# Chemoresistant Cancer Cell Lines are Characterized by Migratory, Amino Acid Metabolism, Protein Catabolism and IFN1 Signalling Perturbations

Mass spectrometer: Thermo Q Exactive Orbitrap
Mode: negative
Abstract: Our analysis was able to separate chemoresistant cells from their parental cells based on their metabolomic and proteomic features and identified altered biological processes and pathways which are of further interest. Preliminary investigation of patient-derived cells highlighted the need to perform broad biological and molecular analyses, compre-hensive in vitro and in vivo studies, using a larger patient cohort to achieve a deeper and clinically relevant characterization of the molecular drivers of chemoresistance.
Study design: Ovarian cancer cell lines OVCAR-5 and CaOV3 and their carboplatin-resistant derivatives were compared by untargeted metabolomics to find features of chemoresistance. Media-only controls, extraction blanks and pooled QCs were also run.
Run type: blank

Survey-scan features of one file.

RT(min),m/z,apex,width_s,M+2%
18.72,192.8794,1.4e5,15,-
18.72,185.1052,1.3e5,10,-
18.73,340.8132,4.1e5,41,-
18.73,800.6400,3.4e5,26,-
18.73,116.9680,3.1e5,17,-
18.73,178.8148,2.9e5,45,-
18.73,517.7514,2.8e5,19,-
18.73,640.6818,2.5e5,33,-
18.73,518.7503,2.2e5,29,-
18.73,498.7374,1.6e5,8,-
18.73,361.8645,1.6e5,14,-
18.73,118.9530,1.6e5,18,-
18.73,196.9161,1.5e5,23,-
18.73,154.9217,1.5e5,28,-
18.73,184.9290,1.4e5,27,-
18.73,696.6230,1.2e5,8,-
18.73,334.8279,1.1e5,9,-
18.75,190.8820,3.6e5,20,-
18.75,160.9719,2.3e5,15,-
18.75,199.1699,2.3e5,87,-
18.75,586.7079,2.0e5,23,-
18.75,287.7972,1.6e5,13,-
18.75,434.7346,1.6e5,16,-
18.75,195.9416,1.6e5,15,-
18.75,134.8467,1.6e5,15,-
18.75,228.2044,1.3e5,10,-
18.75,287.9023,1.1e5,9,-
18.76,203.8672,2.2e5,4,-
18.76,160.9309,2.0e5,9,-
18.76,221.8113,1.8e5,23,-
18.76,95.9887,1.8e5,65,-
18.76,158.8507,1.2e5,7,-
18.78,384.8418,1.8e5,13,-
18.78,750.5557,1.4e5,6,-
18.79,658.6666,3.4e5,39,-
18.79,525.7063,1.9e5,5,-
18.79,737.6397,1.9e5,19,-
18.79,157.1229,1.7e5,36,-
18.79,194.9074,1.4e5,15,-
18.79,96.9772,1.2e5,16,-
18.79,220.8769,1.1e5,10,-
18.81,144.9541,2.5e5,36,-
18.81,334.7952,2.2e5,63,-
18.82,587.7063,2.0e5,18,-
18.82,687.6631,2.0e5,19,-
18.82,528.7419,1.8e5,8,-
18.82,524.7076,1.5e5,14,-
18.84,119.0013,7.3e5,60,-
18.84,432.7365,7.2e5,37,-
18.85,116.9506,3.1e5,16,-
18.85,740.6377,1.6e5,15,-
18.85,235.1700,1.5e5,6,-
18.87,140.9394,1.8e5,56,-
18.87,112.9854,1.3e5,13,-
18.88,244.8924,1.6e5,21,-
18.88,625.6606,1.5e5,15,-
18.90,814.5481,1.5e5,8,-
18.90,129.0554,1.3e5,7,-
18.91,97.9835,6.1e5,26,-
18.91,205.8116,3.2e5,69,-
18.91,575.6850,2.3e5,18,-
18.91,296.8389,1.2e5,12,-
18.91,475.7307,1.1e5,8,-
18.93,134.8544,2.1e5,52,-
18.94,203.8185,1.9e5,7,-
18.94,205.8576,1.6e5,12,-
18.96,134.8756,1.9e5,5,-
18.96,256.2360,1.8e5,62,-
18.96,556.7061,1.2e5,5,-
18.98,296.7801,1.6e5,31,-
18.98,235.1696,1.0e5,26,-
18.99,236.8852,1.4e5,8,-
19.01,116.9683,2.8e5,19,-
19.01,132.8778,1.7e5,41,-
19.01,307.7260,1.4e5,46,-
19.01,143.1074,1.1e5,30,-
19.02,216.8911,1.4e5,23,-
19.04,205.8162,2.4e5,59,-
19.04,134.8757,2.2e5,5,-
19.04,372.2206,1.8e5,14,-
19.04,176.8168,1.5e5,32,-
19.05,678.4991,2.4e5,56,-
19.05,287.9023,1.5e5,10,-
19.05,266.0100,1.3e5,24,-
19.07,205.8646,2.6e5,6,-
19.07,203.8140,2.4e5,57,-
19.07,160.9715,2.3e5,7,-
19.07,194.9074,1.4e5,17,-
19.07,247.7833,1.3e5,13,-
19.07,129.0554,1.0e5,7,-
19.08,278.8277,1.3e5,7,-
19.08,125.8930,1.1e5,13,-
19.10,172.9168,4.4e5,115,-
19.11,205.7943,1.8e5,16,-
19.11,203.7973,1.5e5,13,-
19.11,196.8829,1.1e5,28,-
19.14,267.7472,1.5e5,31,-
19.14,176.8169,1.3e5,22,-
19.14,386.6981,1.3e5,29,-
19.14,298.8358,1.2e5,15,-
19.14,299.7631,1.1e5,5,-
19.14,196.8914,1.0e5,5,-
19.14,198.8800,1.0e5,6,-
19.16,124.9051,1.5e5,26,-
19.16,309.8645,1.3e5,21,-
19.16,139.9174,1.2e5,32,-
19.16,313.7337,1.0e5,57,-
19.17,116.0714,4.4e5,264,-
19.17,114.0557,1.4e5,58,-
19.17,394.6601,1.3e5,21,-
19.17,287.7971,1.0e5,12,-
19.19,696.6230,1.2e5,14,-
19.19,325.6914,1.2e5,18,-
19.20,123.8969,1.4e5,35,-
19.20,96.9771,1.3e5,37,-
19.20,187.0972,1.2e5,16,-
19.22,260.8809,1.4e5,11,-
19.23,224.8015,1.9e5,47,-
19.23,301.7667,1.7e5,34,-
19.23,222.8037,1.0e5,23,-
19.25,540.7272,1.4e5,9,-
19.25,134.8482,1.1e5,10,-
19.26,287.9023,1.4e5,22,-
19.26,296.8389,1.3e5,19,-
19.28,739.4959,6.2e5,197,-
19.28,180.8126,1.1e5,31,-
19.29,205.8057,1.4e5,11,-
19.29,140.9169,1.0e5,18,-
19.31,392.6624,1.2e5,37,-
19.33,622.7100,1.1e5,21,-
19.34,117.0190,1.3e5,23,-
19.34,131.0904,1.2e5,62,-
19.34,470.6319,1.1e5,4,-
19.36,487.7500,1.7e5,5,-
19.37,371.2178,7.4e5,211,-
19.37,278.7107,1.1e5,87,-
19.37,340.8137,1.1e5,7,-
19.39,453.3341,1.2e5,61,-
19.39,700.6826,1.1e5,6,-
19.39,304.8694,1.0e5,5,-
19.40,596.6666,1.1e5,27,-
19.42,118.9636,2.1e5,24,-
19.42,372.2212,1.9e5,51,-
19.42,278.8283,1.0e5,16,-
19.43,214.8937,1.9e5,67,-
19.45,160.9630,1.6e5,13,-
19.45,205.8578,1.4e5,5,-
19.45,254.8605,1.2e5,16,-
19.48,740.4984,3.2e5,68,-
19.49,188.8289,1.0e5,6,-
19.51,205.8056,1.3e5,6,-
19.54,514.6821,1.1e5,8,-
19.55,256.8695,1.4e5,8,-
19.57,156.9390,1.1e5,16,-
19.58,323.6937,2.9e5,36,-
19.58,91.0399,1.5e5,10,-
19.60,321.6960,2.6e5,56,-
19.60,307.8666,2.0e5,30,-
19.63,205.8640,1.9e5,24,-
19.63,160.9709,1.3e5,11,-
19.63,134.8833,1.3e5,27,-
19.63,116.9739,1.3e5,13,-
19.63,158.8509,1.3e5,41,-
19.63,134.8454,1.1e5,21,-
19.65,205.8683,2.0e5,14,-
19.65,203.8700,1.7e5,12,-
19.65,185.1053,1.2e5,35,-
19.65,132.8872,1.1e5,10,-
19.66,325.6913,1.2e5,38,-
19.68,205.7951,1.9e5,18,-
19.68,203.7981,1.4e5,7,-
19.71,226.1640,4.1e5,194,-
19.72,254.8613,1.3e5,41,-
19.77,184.9676,2.6e5,6,-
19.77,122.9674,2.1e5,5,-
19.77,166.9569,2.1e5,6,-
19.78,319.6983,1.3e5,39,-
19.80,309.8642,1.5e5,26,-
19.80,118.9635,1.1e5,9,-
19.87,235.1698,1.0e5,28,-
19.89,232.7874,1.2e5,92,-
19.89,276.7131,1.2e5,70,-
19.97,480.7365,1.2e5,30,-
19.98,176.9106,1.2e5,35,-
19.98,398.7919,1.1e5,30,-
20.00,504.7813,1.1e5,19,-
20.01,442.7790,1.1e5,27,-
20.01,205.8058,1.0e5,20,-
20.06,342.8247,2.2e5,23,-
20.07,203.8141,1.6e5,5,-
20.09,205.8578,1.1e5,13,-
20.10,404.8246,1.3e5,24,-
20.10,304.8692,1.2e5,21,-
20.12,238.7560,8.2e5,111,-
20.12,260.8794,2.7e5,26,-
20.12,205.7946,1.8e5,10,-
20.12,203.7969,1.5e5,5,-
20.14,174.9123,2.2e5,37,-
20.14,515.3299,1.5e5,43,-
20.15,205.8638,1.4e5,8,-
